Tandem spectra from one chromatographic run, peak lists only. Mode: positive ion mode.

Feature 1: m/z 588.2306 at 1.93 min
(182.081 : 100)
(165.054 : 46)
(136.075 : 30)
(197.080 : 5)

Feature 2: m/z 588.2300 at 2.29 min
(182.081 : 100)
(165.054 : 46)
(136.076 : 32)
(563.350 : 4)

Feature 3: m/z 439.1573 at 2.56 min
(439.158 : 100)
(279.075 : 15)
(147.044 : 8)
(307.071 : 3)
(291.778 : 2)
(388.131 : 2)
(241.159 : 2)
(255.757 : 2)
(117.880 : 2)
(52.010 : 2)

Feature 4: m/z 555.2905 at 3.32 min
(188.070 : 100)
(189.074 : 62)
(205.097 : 59)
(206.100 : 36)
(153.127 : 6)
(146.061 : 4)

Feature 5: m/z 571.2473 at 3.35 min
(188.070 : 100)
(205.097 : 81)
(187.132 : 16)
(146.060 : 6)

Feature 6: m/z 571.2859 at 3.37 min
(188.070 : 100)
(205.097 : 68)
(146.060 : 8)
(454.974 : 6)
(462.100 : 5)
(187.133 : 5)
(337.722 : 5)
(52.955 : 5)
(391.716 : 5)
(316.203 : 4)

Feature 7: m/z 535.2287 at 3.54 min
(235.143 : 100)
(147.044 : 14)
(218.117 : 13)
(177.054 : 10)
(139.039 : 5)
(89.108 : 4)

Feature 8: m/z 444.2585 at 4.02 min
(292.139 : 100)
(70.066 : 60)
(444.256 : 57)
(426.248 : 41)
(274.128 : 34)
(130.086 : 32)
(107.086 : 29)
(93.070 : 25)
(256.117 : 14)
(135.117 : 12)

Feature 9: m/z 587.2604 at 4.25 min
(366.133 : 100)
(587.259 : 49)
(324.122 : 22)
(167.070 : 17)
(160.075 : 17)
(186.055 : 16)
(205.086 : 14)
(173.059 : 10)
(60.081 : 10)
(146.059 : 9)

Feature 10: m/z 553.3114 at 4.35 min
(289.190 : 100)
(553.312 : 70)
(493.253 : 24)
(147.044 : 23)
(218.117 : 11)
(349.211 : 8)
(347.096 : 6)
(143.154 : 6)
(126.128 : 4)

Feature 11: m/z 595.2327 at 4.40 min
(463.123 : 100)
(287.054 : 95)
(343.080 : 55)
(445.112 : 52)
(449.107 : 28)
(427.101 : 26)
(595.239 : 23)
(367.081 : 18)
(313.070 : 15)
(397.091 : 14)

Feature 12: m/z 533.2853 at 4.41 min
(58.066 : 100)
(533.288 : 59)
(205.133 : 11)
(121.101 : 8)
(160.075 : 6)
(470.215 : 5)

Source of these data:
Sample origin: Citrus limonia
Acquired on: Orbitrap Fusion
Material: stem
Setting: botanical garden, adult live plants
Data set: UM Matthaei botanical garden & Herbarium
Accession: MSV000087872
